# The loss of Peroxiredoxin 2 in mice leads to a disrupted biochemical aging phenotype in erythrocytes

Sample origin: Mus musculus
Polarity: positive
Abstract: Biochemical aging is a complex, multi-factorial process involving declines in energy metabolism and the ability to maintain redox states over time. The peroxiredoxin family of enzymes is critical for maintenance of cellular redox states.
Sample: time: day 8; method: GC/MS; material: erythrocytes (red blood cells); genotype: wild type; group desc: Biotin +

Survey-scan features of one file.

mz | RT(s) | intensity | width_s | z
88.1 | 881 | 6.7e4 | 2 | -
220.8 | 882 | 9.8e4 | 2 | -
134.0 | 882 | 8.3e4 | 3 | -
134.9 | 882 | 8.2e4 | 3 | -
266.0 | 882 | 8.7e4 | 4 | -
372.5 | 883 | 2.3e5 | 1 | -
463.5 | 883 | 1.2e5 | 2 | -
343.7 | 883 | 7.5e4 | 2 | -
277.3 | 883 | 6.8e4 | 2 | -
302.4 | 883 | 2.7e5 | 2 | -
180.2 | 883 | 2.3e5 | 2 | -
234.3 | 883 | 2.3e5 | 2 | -
86.1 | 883 | 2.1e5 | 2 | -
235.3 | 883 | 2.0e5 | 2 | -
140.1 | 883 | 1.9e5 | 2 | -
357.4 | 883 | 1.8e5 | 2 | -
450.5 | 883 | 1.5e5 | 1 | -
356.2 | 883 | 1.4e5 | 2 | -
222.1 | 883 | 1.4e5 | 4 | -
223.2 | 883 | 1.2e5 | 1 | -
289.3 | 883 | 1.1e5 | 2 | -
317.2 | 883 | 1.1e5 | 2 | -
100.1 | 883 | 9.7e4 | 2 | -
291.3 | 883 | 6.2e4 | 2 | -
178.2 | 883 | 2.8e5 | 2 | -
154.2 | 883 | 1.7e5 | 3 | -
371.2 | 883 | 1.6e5 | 1 | -
60.1 | 883 | 1.4e5 | 2 | -
88.3 | 883 | 1.1e5 | 2 | -
62.1 | 883 | 8.0e4 | 1 | -
87.2 | 883 | 7.5e4 | 2 | -
349.2 | 883 | 7.4e4 | 1 | -
265.5 | 883 | 7.3e4 | 4 | -
102.1 | 883 | 6.4e4 | 3 | -
253.2 | 884 | 2.6e5 | 2 | -
182.4 | 884 | 2.0e5 | 3 | -
351.2 | 884 | 1.6e5 | 2 | -
314.6 | 884 | 1.5e5 | 1 | -
354.9 | 884 | 1.3e5 | 2 | -
311.6 | 884 | 1.2e5 | 2 | -
315.3 | 884 | 1.2e5 | 2 | -
366.1 | 884 | 1.1e5 | 2 | -
313.7 | 884 | 9.8e4 | 3 | -
415.2 | 884 | 9.3e4 | 3 | -
225.4 | 884 | 7.7e4 | 1 | -
288.5 | 884 | 6.9e4 | 2 | -
323.4 | 884 | 6.9e4 | 3 | -
226.3 | 884 | 6.7e4 | 2 | -
238.2 | 884 | 6.3e4 | 3 | -
283.2 | 884 | 3.0e5 | 3 | -
186.2 | 884 | 2.8e5 | 2 | -
194.2 | 884 | 2.7e5 | 2 | -
170.2 | 884 | 2.6e5 | 2 | -
182.2 | 884 | 2.6e5 | 2 | -
249.3 | 884 | 2.6e5 | 2 | -
351.7 | 884 | 2.6e5 | 2 | -
313.2 | 884 | 2.5e5 | 1 | -
443.0 | 884 | 2.5e5 | 2 | -
90.3 | 884 | 2.5e5 | 1 | -
61.1 | 884 | 2.3e5 | 2 | -
168.3 | 884 | 2.3e5 | 1 | -
300.3 | 884 | 2.3e5 | 2 | -
299.2 | 884 | 2.2e5 | 2 | -
339.4 | 884 | 2.2e5 | 1 | -
232.3 | 884 | 2.2e5 | 2 | -
254.2 | 884 | 2.2e5 | 1 | -
456.6 | 884 | 2.0e5 | 1 | -
65.1 | 884 | 1.9e5 | 1 | -
365.9 | 884 | 1.9e5 | 2 | -
311.3 | 884 | 1.7e5 | 2 | -
457.5 | 884 | 1.7e5 | 2 | -
350.3 | 884 | 1.6e5 | 1 | -
284.3 | 884 | 1.6e5 | 1 | -
243.4 | 884 | 1.5e5 | 1 | -
287.3 | 884 | 1.5e5 | 2 | -
271.2 | 884 | 1.5e5 | 1 | -
430.3 | 884 | 1.4e5 | 2 | -
230.2 | 884 | 1.4e5 | 1 | -
365.0 | 884 | 1.4e5 | 2 | -
442.2 | 884 | 1.4e5 | 1 | -
184.1 | 884 | 1.4e5 | 1 | -
250.1 | 884 | 1.4e5 | 2 | -
269.1 | 884 | 1.4e5 | 2 | -
242.8 | 884 | 1.3e5 | 2 | -
210.1 | 884 | 1.3e5 | 2 | -
312.4 | 884 | 1.2e5 | 2 | -
364.2 | 884 | 1.2e5 | 1 | -
251.2 | 884 | 1.2e5 | 3 | -
345.4 | 884 | 1.1e5 | 1 | -
363.6 | 884 | 1.1e5 | 2 | -
303.4 | 884 | 9.5e4 | 2 | -
272.0 | 884 | 9.5e4 | 1 | -
349.6 | 884 | 9.4e4 | 1 | -
431.2 | 884 | 9.1e4 | 3 | 1
416.2 | 884 | 8.9e4 | 1 | 1
239.4 | 884 | 8.6e4 | 2 | -
285.2 | 884 | 8.3e4 | 2 | -
362.0 | 884 | 7.7e4 | 1 | -
237.3 | 884 | 7.3e4 | 2 | -
270.2 | 884 | 7.0e4 | 1 | -
321.2 | 884 | 6.6e4 | 2 | -
446.6 | 884 | 6.3e4 | 2 | -
318.2 | 884 | 6.1e4 | 1 | -
54.2 | 884 | 2.7e5 | 2 | -
66.1 | 884 | 2.4e5 | 2 | -
323.1 | 884 | 1.9e5 | 1 | -
339.0 | 884 | 1.9e5 | 2 | -
244.4 | 884 | 1.7e5 | 2 | -
212.1 | 884 | 1.4e5 | 2 | -
297.2 | 884 | 1.3e5 | 1 | -
324.0 | 884 | 1.3e5 | 3 | -
238.9 | 884 | 1.2e5 | 2 | -
310.8 | 884 | 1.1e5 | 3 | -
258.2 | 884 | 1.1e5 | 2 | -
240.1 | 884 | 1.0e5 | 1 | -
453.4 | 884 | 8.1e4 | 1 | -
455.6 | 884 | 7.1e4 | 1 | -
361.0 | 884 | 6.4e4 | 1 | -
452.5 | 884 | 6.1e4 | 2 | -
401.1 | 886 | 8.4e4 | 2 | -
399.1 | 886 | 7.2e4 | 4 | -
128.5 | 886 | 9.6e4 | 2 | -
72.1 | 886 | 1.5e5 | 2 | -
429.1 | 887 | 1.9e5 | 13 | -
248.8 | 887 | 1.5e5 | 3 | -
279.9 | 887 | 1.0e5 | 6 | -
373.2 | 887 | 6.2e4 | 2 | -
89.0 | 887 | 8.0e4 | 2 | -
92.8 | 887 | 7.8e4 | 1 | -
430.4 | 887 | 6.4e4 | 4 | -
66.1 | 888 | 7.0e4 | 2 | -
223.2 | 888 | 6.6e4 | 2 | -
354.9 | 888 | 1.8e5 | 2 | -
327.9 | 888 | 8.7e4 | 2 | -
295.1 | 888 | 6.7e4 | 1 | -
313.2 | 888 | 6.3e4 | 4 | -
279.0 | 888 | 6.3e4 | 2 | -
268.3 | 889 | 7.0e4 | 1 | -
280.4 | 889 | 1.7e5 | 2 | -
284.4 | 889 | 7.0e4 | 1 | -
218.5 | 889 | 6.4e4 | 3 | -
190.3 | 890 | 1.1e5 | 4 | -
179.0 | 890 | 1.1e5 | 1 | -
118.8 | 890 | 6.8e4 | 2 | -
279.2 | 890 | 7.2e4 | 2 | -
91.2 | 890 | 7.0e4 | 2 | -
95.4 | 890 | 1.6e5 | 1 | -
431.3 | 891 | 8.0e4 | 2 | -
128.8 | 891 | 8.2e4 | 2 | -
205.8 | 891 | 1.8e5 | 3 | -
204.4 | 891 | 1.4e5 | 3 | -
239.1 | 891 | 6.3e4 | 1 | -
96.9 | 892 | 1.1e5 | 2 | -
401.0 | 892 | 7.6e4 | 1 | -
279.5 | 893 | 7.4e4 | 3 | -
326.0 | 893 | 1.1e5 | 1 | -
131.0 | 893 | 8.7e4 | 3 | -
430.3 | 893 | 8.7e4 | 3 | -
269.2 | 893 | 6.9e4 | 2 | -
77.2 | 894 | 7.7e4 | 3 | -
268.0 | 894 | 1.0e5 | 3 | -
163.0 | 894 | 8.6e4 | 1 | -
134.0 | 894 | 6.4e4 | 5 | -
265.1 | 895 | 1.7e5 | 5 | -
251.0 | 895 | 1.0e5 | 8 | -
430.2 | 895 | 8.8e4 | 4 | -
203.8 | 895 | 8.8e4 | 2 | -
266.1 | 895 | 8.1e4 | 4 | -
210.1 | 895 | 8.9e4 | 1 | -
220.7 | 895 | 6.7e4 | 3 | -
344.2 | 895 | 6.9e4 | 2 | -
145.2 | 895 | 9.5e4 | 2 | -
354.9 | 896 | 1.4e5 | 1 | -
401.1 | 896 | 7.6e4 | 4 | -
222.2 | 896 | 6.3e4 | 1 | -
132.8 | 896 | 1.7e5 | 3 | -
91.1 | 896 | 8.0e4 | 1 | -
280.2 | 896 | 1.3e5 | 4 | -
146.1 | 896 | 1.1e5 | 2 | -
431.1 | 897 | 9.0e4 | 3 | -
189.3 | 897 | 6.5e4 | 3 | -
194.2 | 897 | 9.2e4 | 3 | -
223.1 | 897 | 7.8e4 | 2 | -
267.1 | 897 | 2.3e5 | 3 | -
356.2 | 897 | 8.2e4 | 2 | -
160.9 | 898 | 6.9e4 | 2 | -
197.2 | 898 | 7.4e4 | 2 | -
285.1 | 898 | 6.7e4 | 5 | -
344.1 | 898 | 6.1e4 | 3 | -
149.1 | 898 | 1.2e5 | 4 | -
177.0 | 898 | 1.1e5 | 2 | -
95.3 | 898 | 7.0e4 | 2 | -
72.3 | 898 | 2.5e5 | 2 | -
249.1 | 899 | 1.2e5 | 2 | 1
430.1 | 899 | 9.1e4 | 3 | -
132.2 | 899 | 8.6e4 | 4 | -
357.3 | 899 | 7.1e4 | 1 | 1
323.2 | 899 | 6.6e4 | 2 | -
222.2 | 899 | 6.2e4 | 6 | -
339.2 | 900 | 7.1e4 | 1 | -
